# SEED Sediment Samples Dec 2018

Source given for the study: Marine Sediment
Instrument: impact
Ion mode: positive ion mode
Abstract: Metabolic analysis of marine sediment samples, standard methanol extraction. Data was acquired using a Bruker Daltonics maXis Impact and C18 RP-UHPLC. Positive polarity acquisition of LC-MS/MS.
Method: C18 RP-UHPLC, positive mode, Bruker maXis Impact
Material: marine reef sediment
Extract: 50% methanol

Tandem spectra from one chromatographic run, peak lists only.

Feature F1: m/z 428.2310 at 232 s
# m/z	相対強度
89.0606	9
131.0712	1
133.0863	7
144.0781	3
145.0177	1
166.0915	1
177.1111	6
189.0437	2
196.0841	1
207.0550	1
218.0988	1
221.1378	2
233.0697	3
240.1120	1
251.0813	1
277.0965	3
303.1139	1
321.1181	1
331.1779	1
391.1940	1
403.2088	1
403.7120	1
409.1762	1
425.2207	6
425.7222	6
426.2257	2
426.7249	1
428.2304	100

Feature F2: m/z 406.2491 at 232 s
# m/z	相対強度
73.0298	26
73.0643	5
80.0547	21
87.0446	16
89.0604	100
90.0628	6
91.0671	5
102.0673	47
124.0813	16
133.0856	68
177.1118	12

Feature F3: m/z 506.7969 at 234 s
# m/z	相対強度
89.0598	99
133.0868	100
177.1117	33
207.0563	19
217.1038	19
221.1322	27
233.0715	28
261.1264	29
277.0943	23
281.0466	26
305.1590	23
361.1790	29
393.2095	71
394.2071	21
405.2053	23
437.2420	65
438.2397	30
449.2362	38
450.2388	33
458.2241	26
463.2535	19
481.2611	49
484.7555	22
493.2623	38

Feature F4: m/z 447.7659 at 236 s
# m/z	相対強度
89.0600	100
122.0655	10
133.0853	97
144.0782	44
177.1115	41
194.0203	9
196.0864	21
218.0978	15
221.1363	17
233.0682	29
262.1241	16
277.0923	16
284.1393	12
293.1411	9
321.1190	10
343.0091	9
365.1487	11
393.2130	14
409.1830	12
425.2200	18

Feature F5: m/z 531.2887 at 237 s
# m/z	相対強度
89.0602	4
133.0852	4
166.0906	1
177.1111	1
217.1061	1
233.0733	1
251.0791	1
261.1310	1
305.1570	2
349.1833	2
361.1838	2
362.1879	1
393.2090	2
405.2120	2
437.2353	2
438.2411	1
449.2352	1
481.2603	2
493.2643	2
494.2549	1
506.2649	1
507.2765	1
525.2909	2
526.2947	1
528.2792	9
528.7805	6
529.2803	1
531.2875	100

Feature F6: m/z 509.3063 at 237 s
# m/z	相対強度
87.0433	3
89.0612	19
90.0641	3
102.0680	3
124.0824	3
133.0865	23
134.0892	3
145.0835	3
177.1109	4
283.1123	2
466.2119	2
469.2460	2
472.2578	100
472.7587	70
473.2596	20
473.7577	7
474.2721	4

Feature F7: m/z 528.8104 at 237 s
# m/z	相対強度
89.0601	100
101.0619	36
133.0865	91
134.0901	27
177.1138	40
207.0563	31
233.0677	28
321.1265	26
349.1835	50
361.1830	38
393.2048	72
394.2187	35
394.3634	32
437.2377	49
472.2594	34
480.2376	79
481.2621	83
482.2602	31
493.2647	42
506.2664	64
525.2929	67
527.2936	33

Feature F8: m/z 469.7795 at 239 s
# m/z	相対強度
89.0601	100
133.0853	88
144.0780	21
166.0893	20
177.1111	42
221.1394	15
227.1094	14
233.0697	23
240.1113	24
359.2255	16

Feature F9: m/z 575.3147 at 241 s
# m/z	相対強度
89.0602	2
133.0859	2
177.1120	1
261.1309	1
305.1578	1
349.1859	1
361.1822	1
393.2119	2
405.2098	1
437.2362	2
438.2398	1
449.2324	1
481.2634	3
482.2666	1
493.2594	1
525.2870	3
526.2913	1
537.2855	2
550.2838	1
569.3151	1
572.3061	7
572.8077	4
573.3101	2
575.3140	100

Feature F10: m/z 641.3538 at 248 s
# m/z	相対強度
89.0603	3
133.0858	3
144.0793	1
166.0885	1
177.1111	1
305.1561	1
349.1829	1
393.2108	1
405.2080	1
437.2372	2
481.2623	2
493.2646	1
525.2859	2
537.2899	1
569.3172	2
581.3186	1
613.3429	1
625.3378	1
638.3458	5
638.8486	4
639.3494	2
641.3534	100

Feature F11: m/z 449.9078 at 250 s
# m/z	相対強度
89.0600	17
133.0850	18
145.0208	9
163.0316	9
189.0430	11
227.0999	11
233.0724	19
251.0800	8
277.0974	19
305.1534	9
317.1593	9
361.1802	13
393.2097	17
405.2116	15
419.2202	8
437.2400	16
447.9055	68
448.2372	36
449.9085	100

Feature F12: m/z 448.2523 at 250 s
# m/z	相対強度
89.0608	59
133.0870	100
144.0755	39
177.1101	29
207.0531	35
233.0708	74
255.1157	48
277.0986	67
303.1137	29
317.1543	31
321.1192	33
343.1670	30
361.1843	59
393.2059	34
405.2036	49
419.2301	38
437.2360	73

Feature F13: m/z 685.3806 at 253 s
# m/z	相対強度
87.0432	2
89.0602	19
101.0585	3
102.0680	2
131.0715	3
133.0862	42
134.0884	2
145.0846	2
155.0982	1
166.0906	1
175.0955	3
177.1121	16
178.1151	2
189.1109	2
221.1368	2
283.1744	1
305.1591	1
349.1838	2
437.2369	1
481.2641	1
525.2829	1
569.3104	3
581.3127	1
613.3370	2
657.3673	1
682.3734	5
682.8743	3
685.3789	100

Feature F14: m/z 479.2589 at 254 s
# m/z	相対強度
87.0450	11
89.0608	17
133.0855	48
144.0777	9
177.1105	23
221.1389	8
233.0720	8
277.1026	12
349.1803	13
361.1898	9
393.2063	16
405.2086	15
437.2335	40
449.2322	21
476.3098	14
477.2514	30
479.2577	100

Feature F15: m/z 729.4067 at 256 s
# m/z	相対強度
80.0551	1
87.0448	2
89.0598	14
99.0455	1
101.0605	1
102.0683	2
131.0708	2
133.0864	23
134.0900	2
144.0775	2
145.0842	1
166.0877	1
175.0959	4
177.1134	9
189.1142	2
221.1385	3
309.1894	1
437.2376	2
481.2728	2
525.2802	1
569.3108	2
613.3469	2
625.3407	1
657.3687	2
726.3963	5
726.8965	2
727.3999	1
729.4071	100

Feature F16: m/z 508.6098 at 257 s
# m/z	相対強度
89.0612	12
133.0860	13
144.0776	4
177.1120	7
189.0425	2
233.0690	4
277.0934	5
321.1204	4
361.1841	3
393.2164	6
437.2360	6
449.2346	5
481.2596	8
493.2628	7
506.6040	29
506.9381	16
508.6099	100

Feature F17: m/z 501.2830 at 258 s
# m/z	相対強度
73.0292	9
80.0557	4
87.0454	14
89.0602	78
90.0662	2
101.0595	9
102.0689	20
117.0915	3
124.0792	7
131.0696	4
133.0866	100
134.0891	5
145.0884	15
146.0939	5
155.0965	4
157.0845	4
166.0887	2
175.0976	3
177.1107	28
221.1382	3
240.1160	3
327.1962	2
393.2065	5
405.2130	3
437.2387	3
449.2502	3
481.2593	5

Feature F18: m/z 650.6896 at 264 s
# m/z	相対強度
87.0402	3
89.0612	12
133.0856	20
177.1117	6
305.1539	3
349.1812	7
393.2042	3
437.2351	4
481.2571	6
525.2908	10
526.2987	3
537.2914	3
559.3068	3
569.3121	13
572.6364	3
575.3177	3
582.3154	8
587.9836	3
613.3482	9
619.8509	3
625.3337	6
648.6826	32
649.0175	24
650.6922	100

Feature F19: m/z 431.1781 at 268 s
# m/z	相対強度
124.9374	14
185.1149	4
287.0631	12
288.0656	1
425.1593	1
431.1779	100

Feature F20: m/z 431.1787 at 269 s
# m/z	相対強度
124.9375	15
142.9473	1
185.1152	4
186.1186	1
287.0633	12
288.0654	1
431.1784	100

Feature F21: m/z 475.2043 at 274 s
# m/z	相対強度
124.9390	7
229.1430	6
287.0662	11
296.8710	3
331.0851	6
459.2569	3
475.2062	100

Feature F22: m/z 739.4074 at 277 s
# m/z	相対強度
739.4087	100

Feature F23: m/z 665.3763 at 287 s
# m/z	相対強度
622.0247	16
665.3721	100

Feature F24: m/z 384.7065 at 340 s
# m/z	相対強度
81.0717	2
95.0873	8
121.0291	7
137.1327	21
138.1357	3
147.0558	2
148.0405	18
149.0242	100
150.0269	15
154.1599	8
165.0670	6
166.0500	16
178.0500	6
284.1661	11
285.1660	3
301.1858	2

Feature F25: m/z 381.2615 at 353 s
# m/z	相対強度
105.0343	7
122.0599	3
134.0599	1
137.1305	4
149.0211	1
171.0629	39
172.0650	3
173.0784	13
174.0828	1
258.1854	2
319.2232	1
321.2422	1
379.2350	3
381.2607	100

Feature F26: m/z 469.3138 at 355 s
# m/z	相対強度
171.0621	9
173.0801	6
259.1163	35
260.1203	3
261.1305	7
321.2430	2
363.2524	3
366.2693	2
401.2203	2
467.2997	6
469.3137	100

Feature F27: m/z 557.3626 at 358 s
# m/z	相対強度
181.0858	2
215.0903	9
217.0979	2
226.9481	2
259.1144	10
261.1294	4
288.9203	3
343.1315	3
347.1693	11
555.3479	5
557.3672	100

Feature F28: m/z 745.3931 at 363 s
# m/z	相対強度
288.9287	2
745.3943	100

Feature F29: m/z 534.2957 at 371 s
# m/z	相対強度
81.0690	8
95.0861	10
137.1333	100
148.0384	15
149.0234	99
150.0279	9
154.1582	22
165.0642	7
166.0497	55
167.0518	6
178.0514	8
283.1782	14
284.1644	30
285.1710	7
293.1785	5
301.1901	16
302.1748	24
313.0779	9
357.2008	7
430.2177	8
437.3177	9
447.2469	8
448.2266	57
449.2185	26
451.7793	14
454.3429	7
466.2347	16
534.2935	12

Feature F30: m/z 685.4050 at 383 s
# m/z	相対強度
89.0599	6
133.0888	7
307.2617	12
357.1432	6
358.1531	7
642.0356	6
685.4026	100

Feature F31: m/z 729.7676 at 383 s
# m/z	相対強度
133.0834	7
307.2624	23
357.1491	4
658.3932	3
685.3902	8
685.7380	7
686.0715	5
686.3995	8
714.7446	3
727.7603	3
729.7653	100

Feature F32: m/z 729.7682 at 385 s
# m/z	相対強度
133.0835	12
177.1105	7
307.2616	15
603.3752	6
685.4020	13
685.7397	14
686.0743	14
715.0876	5
727.4160	9
727.7636	8
729.7666	100

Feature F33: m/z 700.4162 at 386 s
# m/z	相対強度
158.9659	15
200.9527	12
226.9546	23
307.2643	25
644.0025	19
700.4141	100

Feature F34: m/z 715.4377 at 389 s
# m/z	相対強度
140.0692	2
263.2309	2
307.2650	4
715.4353	100

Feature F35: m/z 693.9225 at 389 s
# m/z	相対強度
89.0595	3
133.0872	3
226.9537	5
307.2643	17
308.2653	4
646.0285	3
670.7290	2
675.4002	5
675.7338	3
690.4106	8
690.7512	9
691.0776	6
691.4049	4
693.9211	100

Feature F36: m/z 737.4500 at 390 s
# m/z	相対強度
81.0721	1
89.0596	2
123.1178	1
133.0869	3
145.0873	1
158.9649	1
177.1101	2
200.9539	1
307.2657	9
308.2679	2
427.1985	1
481.2549	1
525.2977	1
537.2823	1
602.3572	1
625.3350	1
671.4053	1
671.9091	1
690.0676	1
690.4209	1
690.7431	1
719.4276	1
734.0983	2
734.4357	5
734.7706	2
735.1061	2
735.4432	1
737.4478	100

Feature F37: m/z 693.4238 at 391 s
# m/z	相対強度
89.0592	1
121.1018	1
133.0872	4
147.1148	1
177.1121	2
226.9512	1
307.2638	11
308.2674	2
427.2040	1
481.2631	1
537.2930	1
646.0486	4
646.3756	3
647.0505	1
647.3821	1
657.3658	1
675.3979	1
675.7300	2
676.0660	2
690.0787	11
690.4077	21
690.7426	13
690.9177	1
691.0784	7
691.4219	2
691.7550	1
691.9161	1
693.4203	100

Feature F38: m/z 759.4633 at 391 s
# m/z	相対強度
89.0605	1
133.0860	3
140.0685	1
175.0956	1
177.1124	1
226.9522	1
307.2652	11
308.2673	2
481.2610	1
693.4272	1
693.9185	1
734.4379	1
734.7717	1
756.4454	1
756.9483	1
757.4443	1
759.4596	100

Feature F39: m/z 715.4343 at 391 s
# m/z	相対強度
89.0605	2
95.0875	1
133.0869	2
145.0873	1
163.1486	1
166.0869	1
177.1117	1
226.9522	1
245.2265	1
263.2361	1
307.2630	10
308.2664	2
569.3158	1
632.0403	1
646.0450	1
649.3964	1
649.8997	1
675.3922	1
676.0701	1
690.0696	2
690.4102	3
690.7425	2
712.4277	1
712.9320	2
713.4241	1
715.4332	100

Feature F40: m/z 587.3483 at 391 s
# m/z	相対強度
80.9470	1
81.0714	2
87.0434	1
89.0607	3
93.0705	1
109.1021	1
133.0869	5
144.0773	2
161.1353	1
165.1648	1
233.0727	1
245.2271	3
307.2623	17
308.2655	5
393.2164	2
437.2308	2
449.2337	2
525.2930	2
543.3219	4
543.9912	2
558.0174	1
569.3145	2
575.3143	1
583.8564	1
584.3678	2
585.3421	4
585.6839	2
587.3463	100

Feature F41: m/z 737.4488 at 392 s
# m/z	相対強度
89.0603	1
109.1011	1
133.0862	3
177.1119	1
307.2627	11
308.2662	4
309.2689	1
481.2535	1
671.4133	1
671.9103	1
690.4018	1
734.0978	1
734.4360	4
734.7719	3
734.9435	2
735.1045	2
735.4452	1
735.9403	1
737.4471	100

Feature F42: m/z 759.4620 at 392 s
# m/z	相対強度
89.0604	1
95.0852	1
109.1017	1
133.0870	4
140.0663	1
177.1102	2
226.9494	1
307.2629	11
308.2657	3
309.2711	1
693.4237	3
693.9256	1
734.4391	1
756.4521	2
756.9571	1
757.4394	1
759.4600	100

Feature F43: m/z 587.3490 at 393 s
# m/z	相対強度
81.0741	2
89.0601	3
95.0845	3
105.0718	2
133.0872	7
144.0770	4
149.1343	2
177.1130	2
307.2605	10
308.2646	3
328.2246	2
449.2324	2
525.2961	2
543.3248	8
543.6500	3
543.9926	2
558.0162	3
567.5796	4
569.3251	2
584.3596	5
585.3436	5
585.6720	7
587.3463	100

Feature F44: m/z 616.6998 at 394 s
# m/z	相対強度
89.0606	7
125.9904	5
133.0867	7
269.9326	4
287.9474	4
289.9431	9
290.0077	4
307.2625	16
331.9540	9
351.9626	6
354.9464	3
371.9735	4
373.9621	3
391.9814	3
393.9709	16
413.9772	15
415.9730	12
455.9886	10
475.9954	19
477.9894	22
478.9780	4
540.0076	62
558.0217	21
572.6711	5
573.0092	5
602.0275	4
613.3461	3
616.6987	100

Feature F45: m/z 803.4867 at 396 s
# m/z	相対強度
133.0847	3
181.0837	3
213.1847	5
216.9239	3
226.9523	7
307.2634	7
371.1707	3
737.4420	4
737.9344	3
738.4571	3
800.4696	3
803.4869	100

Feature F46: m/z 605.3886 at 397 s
# m/z	相対強度
158.9657	3
200.9535	2
371.1623	4
602.3553	6
602.6981	4
603.3422	3
605.3878	100

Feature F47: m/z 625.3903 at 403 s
# m/z	相対強度
307.2639	2
393.9706	3
413.9778	2
415.9707	2
455.9879	2
475.9924	3
477.9882	5
540.0060	13
541.0088	2
558.0171	5
590.3624	2
622.0287	100
623.0316	28

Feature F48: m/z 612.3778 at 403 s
# m/z	相対強度
89.0610	1
95.0868	1
133.0887	1
307.2641	6
308.2670	1
343.2249	1
555.3226	1
609.3659	1
612.3768	100

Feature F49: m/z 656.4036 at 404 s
# m/z	相対強度
133.0845	1
166.0886	1
177.1144	1
221.1383	1
307.2632	5
308.2710	1
309.2759	1
343.2259	1
359.1874	1
568.3466	1
568.8516	1
590.3636	7
590.8689	4
591.3663	1
599.3506	1
653.3878	1
654.3794	1
656.4027	100

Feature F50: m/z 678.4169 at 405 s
# m/z	相対強度
133.0862	4
216.9217	2
307.2630	10
308.2643	4
371.1668	2
546.3313	3
558.3637	2
612.3808	8
612.8796	2
675.3870	2
678.4146	100

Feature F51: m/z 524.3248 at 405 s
# m/z	相対強度
81.0709	2
89.0611	1
95.0861	3
109.0997	1
121.1032	1
128.9535	1
133.0873	2
137.1333	1
147.1170	1
177.1131	1
245.2260	1
306.2112	1
307.2634	8
308.2678	1
328.2237	1
467.2687	1
503.9643	1
521.3190	1
521.8188	1
524.3239	100
